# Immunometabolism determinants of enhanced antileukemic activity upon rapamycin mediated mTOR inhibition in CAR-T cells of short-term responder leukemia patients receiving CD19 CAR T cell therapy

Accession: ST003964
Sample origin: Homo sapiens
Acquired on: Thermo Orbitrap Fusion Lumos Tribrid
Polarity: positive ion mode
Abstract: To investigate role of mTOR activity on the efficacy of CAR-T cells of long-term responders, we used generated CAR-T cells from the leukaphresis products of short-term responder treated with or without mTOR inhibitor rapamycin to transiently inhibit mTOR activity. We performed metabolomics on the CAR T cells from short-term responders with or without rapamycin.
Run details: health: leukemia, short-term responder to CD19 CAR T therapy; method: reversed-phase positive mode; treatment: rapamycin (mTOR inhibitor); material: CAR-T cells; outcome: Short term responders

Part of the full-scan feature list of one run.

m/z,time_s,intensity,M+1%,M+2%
293.211,972,5.2e5,-,-
359.206,972,5.0e5,-,-
124.103,972,6.0e5,-,-
256.263,972,5.7e5,-,-
407.243,974,6.7e5,-,-
122.103,974,5.2e5,-,-
122.101,975,1.3e6,-,-
602.443,975,1.1e6,-,-
411.237,976,1.0e6,-,-
405.266,976,6.1e5,-,-
340.196,976,6.0e5,-,-
554.478,977,8.8e5,-,-
851.252,977,6.4e5,-,-
312.150,977,5.1e5,-,-
339.216,977,7.7e5,-,-
327.216,977,7.0e5,-,-
465.285,977,6.4e5,-,-
415.232,977,5.3e5,-,-
589.283,977,5.2e5,-,-
499.288,978,7.8e5,-,-
239.149,978,6.8e5,-,-
349.199,978,6.7e5,-,-
358.259,978,6.3e5,-,-
541.262,978,5.4e5,-,-
433.204,978,5.0e5,-,-
489.230,978,1.2e6,-,-
552.535,978,8.6e5,-,-
591.299,978,8.3e5,-,-
379.211,978,8.0e5,-,-
249.149,978,7.8e5,-,-
488.286,978,6.5e5,-,-
315.180,978,6.4e5,-,-
427.269,978,6.3e5,-,-
362.254,978,6.1e5,-,-
428.233,978,5.3e5,-,-
487.252,978,5.3e5,-,-
414.248,978,4.6e5,-,-
323.185,979,1.2e6,-,-
366.212,979,7.4e5,-,-
451.231,979,7.2e5,-,-
343.211,979,6.1e5,-,-
357.152,979,1.6e6,-,-
381.152,979,6.5e5,-,-
758.570,979,5.7e5,-,-
455.264,979,5.4e5,-,-
471.220,980,1.8e6,-,-
513.387,980,1.5e6,58,-
321.131,980,6.4e5,-,-
571.272,980,6.3e5,-,-
367.136,980,6.0e5,-,-
453.210,981,1.5e6,-,-
427.194,981,1.4e6,-,-
481.241,981,1.3e6,-,-
397.221,981,1.2e6,-,-
381.298,981,1.0e6,-,-
429.210,981,1.0e6,-,-
351.141,981,9.1e5,-,-
519.277,981,8.7e5,-,-
419.189,981,8.4e5,-,-
518.265,981,7.7e5,-,-
425.179,981,7.1e5,-,-
561.449,981,6.0e5,-,-
487.215,981,5.9e5,-,-
577.444,981,5.9e5,-,-
112.018,981,5.8e5,-,-
536.343,981,5.0e5,-,-
417.210,981,1.5e6,-,-
369.152,981,1.2e6,-,-
685.435,981,1.2e6,-,-
491.374,981,1.1e6,-,-
539.283,981,1.1e6,-,-
481.278,981,9.2e5,-,-
535.272,981,9.0e5,-,-
519.403,981,8.0e5,-,-
281.051,981,8.0e5,-,-
382.192,981,7.2e5,-,-
547.434,981,6.9e5,-,-
437.254,981,6.6e5,-,-
474.306,981,6.2e5,-,-
404.197,981,6.0e5,-,-
508.312,981,5.5e5,-,-
299.062,982,1.4e6,-,-
611.168,982,1.4e6,-,-
413.178,982,1.3e6,-,-
308.026,982,1.1e6,-,-
351.216,982,9.6e5,-,-
479.262,982,9.1e5,-,-
545.257,982,8.0e5,-,-
421.261,982,7.8e5,-,-
475.215,982,7.0e5,-,-
543.277,982,6.8e5,-,-
337.126,982,6.7e5,-,-
420.223,982,6.3e5,-,-
460.223,982,6.1e5,-,-
477.230,982,1.4e6,-,-
593.158,982,1.2e6,-,-
149.619,982,1.1e6,-,-
469.204,982,1.0e6,-,-
431.189,982,1.0e6,-,-
577.126,982,9.9e5,-,-
587.304,982,9.7e5,-,-
527.246,982,8.3e5,-,-
338.217,982,8.0e5,-,-
594.158,982,7.8e5,-,-
239.149,982,7.4e5,-,-
585.288,982,6.2e5,-,-
483.220,982,6.1e5,-,-
299.186,982,5.7e5,-,-
508.276,982,5.6e5,-,-
502.269,982,5.0e5,-,-
149.132,983,6.7e5,-,-
526.483,983,5.4e5,-,-
318.228,983,7.5e5,-,-
368.176,983,5.1e5,-,-
363.179,983,4.8e5,-,-
778.228,984,1.0e6,-,-
406.280,984,6.0e5,-,-
271.191,984,5.1e5,-,-
150.091,985,1.8e6,-,-
424.254,985,7.7e5,-,-
481.425,985,7.3e5,-,-
547.508,985,7.2e5,-,-
851.251,985,6.5e5,-,-
545.455,985,6.3e5,-,-
181.086,985,5.1e5,-,-
479.482,985,9.1e5,-,-
335.220,985,8.3e5,-,-
407.242,986,6.6e5,-,-
503.407,986,1.1e6,-,-
498.452,986,1.0e6,-,-
286.165,986,8.9e5,-,-
237.185,986,7.7e5,-,-
344.243,986,6.5e5,-,-
426.218,986,5.9e5,-,-
171.149,986,5.8e5,-,-
194.154,986,5.3e5,-,-
105.954,987,7.6e5,-,-
255.196,987,7.5e5,-,-
349.199,987,7.0e5,-,-
388.202,987,6.5e5,-,-
496.509,987,6.2e5,-,-
509.273,987,6.1e5,-,-
256.263,987,5.8e5,-,-
337.274,987,5.2e5,-,-
381.336,987,5.1e5,-,-
484.436,988,5.8e5,-,-
315.180,988,5.7e5,-,-
314.196,988,5.5e5,-,-
416.228,988,5.2e5,-,-
145.170,988,6.3e5,-,-
124.103,988,6.1e5,-,-
149.132,988,5.9e5,-,-
366.249,988,5.8e5,-,-
225.149,988,5.5e5,-,-
410.224,988,5.1e5,-,-
337.126,988,5.0e5,-,-
122.091,989,7.7e5,-,-
339.289,989,5.7e5,-,-
534.327,989,5.5e5,-,-
402.285,989,5.5e5,-,-
487.215,989,5.2e5,-,-
537.267,989,4.6e5,-,-
122.101,989,1.4e6,-,-
524.468,989,7.6e5,-,-
547.273,989,6.5e5,-,-
465.283,989,6.5e5,-,-
681.484,989,5.6e5,-,-
362.254,989,5.4e5,-,-
511.289,989,5.3e5,-,-
597.325,989,4.8e5,-,-
155.070,989,4.4e5,-,-
681.427,990,1.2e6,-,-
421.220,990,8.2e5,-,-
437.254,990,6.5e5,-,-
253.105,990,5.7e5,-,-
464.249,990,5.6e5,-,-
500.254,990,5.3e5,-,-
709.515,991,8.5e5,-,-
297.243,991,7.9e5,-,-
698.453,991,6.6e5,-,-
228.232,991,6.2e5,-,-
415.231,991,5.8e5,-,-
157.086,991,5.6e5,-,-
122.092,991,1.1e6,-,-
457.204,991,1.0e6,-,-
217.105,991,1.0e6,-,-
335.183,991,8.5e5,-,-
279.158,991,8.0e5,-,-
109.065,991,7.4e5,-,-
545.455,991,7.3e5,-,-
629.549,991,6.6e5,-,-
458.244,991,6.4e5,-,-
624.591,991,5.9e5,-,-
545.257,991,5.3e5,-,-
386.253,991,5.0e5,-,-
328.212,991,5.0e5,-,-
293.174,992,1.0e6,-,-
387.237,992,6.3e5,-,-
122.101,992,1.2e6,-,-
525.267,992,8.5e5,-,-
364.197,992,6.9e5,-,-
478.264,992,5.6e5,-,-
243.123,992,5.1e5,-,-
1221.344,993,1.2e6,-,-
299.148,993,1.1e6,-,-
159.117,993,1.1e6,-,-
337.200,993,7.9e5,-,-
423.384,993,7.5e5,-,-
149.621,993,7.1e5,-,-
170.118,993,5.8e5,-,-
513.230,993,5.2e5,-,-
149.608,993,1.2e6,-,-
123.964,993,1.2e6,-,-
147.984,993,9.1e5,-,-
152.107,993,8.8e5,-,-
505.461,993,7.7e5,-,-
556.172,993,7.5e5,-,-
547.434,993,6.3e5,-,-
311.222,993,6.0e5,-,-
321.131,993,5.5e5,-,-
318.228,993,4.7e5,-,-
682.459,994,1.5e6,58,-
430.244,994,6.9e5,-,-
327.216,994,6.0e5,-,-
687.415,995,1.1e6,55,-
342.160,995,9.2e5,-,-
487.215,995,6.9e5,-,-
239.149,995,6.7e5,-,-
214.253,995,6.7e5,-,-
147.117,995,6.6e5,-,-
398.187,995,5.6e5,-,-
166.086,995,5.0e5,-,-
1222.340,995,1.3e6,85,-
533.257,995,1.1e6,-,-
445.241,995,1.0e6,-,-
648.426,995,9.3e5,-,-
710.490,995,9.2e5,-,-
393.226,995,8.7e5,-,-
393.189,995,8.7e5,-,-
851.251,995,8.0e5,-,-
209.154,995,6.1e5,-,-
474.270,995,5.2e5,-,-
695.443,996,1.3e6,69,-
285.170,996,1.1e6,-,-
407.204,996,8.9e5,-,-
852.248,996,8.5e5,-,-
460.223,996,7.4e5,-,-
205.122,996,6.7e5,-,-
127.075,996,6.1e5,-,-
332.243,996,5.7e5,-,-
543.314,996,5.1e5,-,-
573.288,996,1.2e6,-,-
178.123,996,1.1e6,-,-
540.499,996,6.3e5,-,-
703.215,996,6.2e5,-,-
248.059,996,5.2e5,-,-
603.298,996,4.7e5,-,-
524.504,997,1.5e6,-,-
537.166,997,1.2e6,-,-
237.110,997,8.0e5,-,-
681.485,997,7.0e5,-,-
221.154,997,6.3e5,-,-
250.144,997,6.0e5,-,-
283.190,997,5.3e5,-,-
423.199,998,1.6e6,-,-
538.163,998,9.6e5,-,-
213.112,998,8.4e5,-,-
549.449,998,6.0e5,-,-
383.168,998,1.6e6,-,-
507.477,998,1.6e6,-,-
367.210,998,1.5e6,-,-
439.339,998,1.4e6,-,-
541.299,998,1.4e6,-,-
425.252,998,1.1e6,-,-
307.152,998,1.1e6,-,-
1220.343,998,1.1e6,-,-
371.205,998,1.0e6,-,-
459.257,998,1.0e6,-,-
465.246,998,9.7e5,-,-
486.452,998,9.1e5,-,-
571.309,998,8.8e5,-,-
529.460,998,8.7e5,-,-
508.480,998,8.7e5,-,-
527.246,998,8.7e5,-,-
527.283,998,8.3e5,-,-
363.178,998,7.6e5,-,-
484.259,998,6.6e5,-,-
257.138,998,6.4e5,-,-
541.262,998,5.4e5,-,-
111.044,998,4.7e5,-,-
309.131,999,1.7e6,-,-
309.168,999,1.6e6,-,-
439.194,999,1.2e6,-,-
495.257,999,1.0e6,-,-
513.230,999,9.3e5,-,-
244.154,999,9.2e5,-,-
553.299,999,9.0e5,-,-
542.478,999,7.5e5,-,-
339.216,999,7.0e5,-,-
571.272,999,6.4e5,-,-
271.190,999,5.9e5,-,-
146.977,999,5.6e5,-,-
326.166,999,5.6e5,-,-
581.331,999,5.0e5,-,-
462.306,999,4.7e5,-,-
297.169,999,1.3e6,-,-
529.262,999,1.2e6,-,-
383.243,999,8.7e5,-,-
400.202,999,8.2e5,-,-
511.289,999,7.6e5,-,-
489.467,999,6.8e5,-,-
291.121,999,6.2e5,-,-
324.150,999,5.1e5,-,-
585.288,1000,7.0e5,-,-
349.162,1000,6.2e5,-,-
355.137,1000,5.8e5,-,-
589.283,1000,6.8e5,-,-
487.251,1000,6.5e5,-,-
290.196,1000,5.5e5,-,-
607.391,1000,5.2e5,-,-
393.373,1000,4.7e5,-,-
149.602,1001,9.3e5,-,-
451.231,1001,8.8e5,-,-
191.107,1001,6.9e5,-,-
304.212,1001,6.4e5,-,-
479.225,1001,5.9e5,-,-
253.143,1002,1.4e6,-,-
575.304,1002,1.3e6,-,-
475.412,1002,1.1e6,-,-
555.277,1002,1.0e6,-,-
312.150,1002,1.0e6,-,-
325.126,1002,1.0e6,-,-
1001.277,1002,9.7e5,-,-
391.284,1002,7.9e5,-,-
368.176,1002,6.4e5,-,-
509.273,1002,5.9e5,-,-
401.178,1002,1.6e6,-,-
345.189,1002,1.3e6,-,-
497.236,1002,1.3e6,-,-
531.277,1002,1.2e6,-,-
435.419,1002,1.1e6,-,-
453.247,1002,1.0e6,-,-
413.267,1002,1.0e6,-,-
444.228,1002,9.5e5,-,-
301.164,1002,9.0e5,-,-
381.152,1002,7.6e5,-,-
335.147,1002,7.1e5,-,-
343.211,1002,6.4e5,-,-
502.270,1002,6.3e5,-,-
647.325,1002,5.7e5,-,-
493.241,1002,5.1e5,-,-
297.131,1003,1.7e6,-,-
339.141,1003,1.7e6,-,-
293.136,1003,1.3e6,-,-
475.251,1003,9.1e5,-,-
321.168,1003,8.3e5,-,-
613.319,1003,7.4e5,-,-
382.192,1003,7.1e5,-,-
215.128,1003,6.9e5,-,-
321.131,1003,6.5e5,-,-
415.232,1003,6.4e5,-,-
543.314,1003,5.8e5,-,-
265.179,1003,5.7e5,-,-
477.210,1003,5.5e5,-,-
243.123,1003,5.5e5,-,-
467.262,1003,1.7e6,-,-
365.194,1003,1.5e6,-,-
515.246,1003,1.4e6,-,-
369.227,1003,1.4e6,-,-
999.288,1003,1.3e6,-,-
467.225,1003,1.2e6,-,-
525.304,1003,1.1e6,-,-
499.288,1003,9.7e5,-,-
597.324,1003,8.6e5,-,-
649.341,1003,7.7e5,-,-
431.189,1003,7.7e5,-,-
302.160,1003,7.6e5,-,-
349.199,1003,7.6e5,-,-
320.170,1003,7.5e5,-,-
101.060,1003,5.7e5,-,-
613.355,1003,5.0e5,-,-
123.102,1003,4.4e5,-,-
497.272,1004,1.4e6,-,-
371.315,1004,1.4e6,-,-
515.283,1004,1.3e6,-,-
511.251,1004,1.2e6,-,-
485.236,1004,1.2e6,-,-
365.157,1004,1.2e6,-,-
359.168,1004,1.1e6,-,-
559.309,1004,9.7e5,-,-
491.407,1004,9.4e5,-,-
569.293,1004,9.3e5,-,-
287.148,1004,9.2e5,-,-
471.257,1004,8.4e5,-,-
555.314,1004,8.1e5,-,-
265.105,1004,7.9e5,-,-
122.102,1004,7.6e5,-,-
451.414,1004,6.7e5,-,-
127.075,1004,6.2e5,-,-
205.122,1004,6.2e5,-,-
